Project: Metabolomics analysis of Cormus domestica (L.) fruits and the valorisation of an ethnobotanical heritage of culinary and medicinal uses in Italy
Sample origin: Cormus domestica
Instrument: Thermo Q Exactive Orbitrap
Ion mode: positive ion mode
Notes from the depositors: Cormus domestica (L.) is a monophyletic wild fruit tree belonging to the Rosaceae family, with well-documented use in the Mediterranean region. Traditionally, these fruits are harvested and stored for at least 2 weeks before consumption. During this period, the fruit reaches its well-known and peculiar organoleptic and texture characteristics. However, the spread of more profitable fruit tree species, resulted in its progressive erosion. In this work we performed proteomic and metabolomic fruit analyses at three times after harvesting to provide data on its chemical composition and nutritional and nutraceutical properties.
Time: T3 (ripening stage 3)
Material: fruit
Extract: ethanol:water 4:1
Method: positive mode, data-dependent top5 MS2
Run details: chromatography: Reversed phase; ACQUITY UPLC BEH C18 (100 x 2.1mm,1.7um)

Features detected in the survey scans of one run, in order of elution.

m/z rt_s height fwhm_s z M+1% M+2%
177.9804 18 5.0e5 23 - - -
164.9843 19 2.1e6 23 - - -
135.9817 19 1.6e6 8 - - -
114.9639 19 7.8e5 7 - - -
107.0701 19 5.8e5 23 - - -
103.0388 20 1.9e6 25 - - -
113.0595 20 7.1e5 25 - - -
118.0861 20 6.2e6 23 - - -
130.1589 20 4.6e6 25 - - -
102.1276 20 3.5e6 25 - - -
122.0963 20 2.3e6 25 - - -
116.9718 20 1.1e6 25 - - -
104.9632 21 2.9e6 23 - - -
282.2790 21 2.4e6 25 1 20 -
136.9530 21 1.2e6 23 - - -
133.0343 21 1.1e6 23 - - -
122.9737 21 1.0e6 23 - - -
90.9476 21 8.7e5 25 - - -
136.9894 21 8.4e5 23 - - -
191.9717 21 8.0e5 23 - - -
137.9799 21 6.3e5 8 - - -
280.9954 21 5.6e5 13 - - -
130.9874 21 5.1e5 23 - - -
150.9687 22 4.2e6 23 - - -
173.9846 22 1.5e6 23 - - -
118.9789 22 1.3e6 23 - - -
125.0388 23 4.5e6 21 - - -
111.0231 23 3.7e6 24 - - -
139.0180 23 1.8e6 23 - - -
93.0126 23 1.0e6 5 - - -
153.0335 23 1.0e6 18 - - -
191.0225 24 2.7e6 3 - - -
179.0399 24 6.1e6 3 - - -
265.0229 24 6.1e6 3 - - -
161.0293 24 6.0e6 3 - - -
88.9525 24 5.1e6 3 - - -
171.9915 24 4.9e6 3 - - -
156.0140 24 4.8e6 3 - - -
160.0453 24 4.6e6 3 - - -
231.0348 24 4.6e6 3 - - -
100.0242 24 4.1e6 3 - - -
114.0399 24 4.1e6 3 - - -
144.9810 24 3.9e6 4 - - -
138.9891 24 3.0e6 3 - - -
182.9622 24 2.7e6 2 - - -
73.0133 24 2.7e6 3 - - -
250.9742 24 2.6e6 2 - - -
177.0068 24 2.3e6 2 - - -
70.9794 24 1.9e6 3 - - -
152.9685 24 1.9e6 2 - - -
167.0128 24 1.6e6 3 - - -
107.0370 24 1.3e6 3 - - -
129.9790 24 1.2e6 3 - - -
174.9912 24 1.2e6 4 - - -
251.0429 24 9.5e5 4 - - -
251.0610 24 8.3e5 4 - - -
126.9366 24 7.0e5 24 - - -
175.1188 26 2.1e6 5 - - -
217.0108 28 1.4e6 3 - - -
91.4605 28 1.2e6 6 - - -
102.0548 29 4.3e6 4 - - -
223.0921 29 4.2e6 3 - - -
149.0266 29 4.1e6 3 - - -
88.0392 29 2.4e6 4 - - -
150.0761 29 1.5e6 6 - - -
135.0480 29 1.4e6 4 - - -
151.0387 29 6.7e6 4 - - -
144.1017 29 6.4e6 3 - - -
144.0654 29 6.2e6 4 - - -
649.2182 29 6.0e6 3 - - -
169.0493 29 6.0e6 4 - - -
193.0494 29 5.8e6 4 - - -
351.0686 29 5.6e6 2 - - -
187.0600 29 5.1e6 4 - - -
229.0816 29 5.0e6 2 - - -
153.0756 29 4.9e6 5 - - -
296.1339 29 4.3e6 2 - - -
278.1233 29 4.2e6 3 - - -
295.1023 29 4.1e6 4 - - -
291.1070 29 3.9e6 4 - - -
458.1502 29 3.9e6 3 - - -
223.0809 29 3.5e6 6 - - -
235.0598 29 3.1e6 4 - - -
194.1021 29 3.1e6 4 - - -
225.0754 29 3.0e6 5 - - -
310.1131 29 2.9e6 3 - - -
114.0913 29 2.8e6 3 - - -
490.1762 29 2.7e6 3 - - -
75.0439 29 2.6e6 6 - - -
168.0653 29 2.6e6 4 - - -
261.0961 29 2.4e6 5 - - -
231.0862 29 2.4e6 4 - - -
246.0607 29 2.4e6 3 - - -
126.0548 29 2.4e6 5 - - -
337.1115 29 2.2e6 3 - - -
201.0756 29 2.2e6 4 - - -
430.1554 29 2.2e6 3 - - -
282.1183 29 2.1e6 4 - - -
386.1653 29 2.1e6 3 - - -
135.0439 29 2.0e6 5 - - -
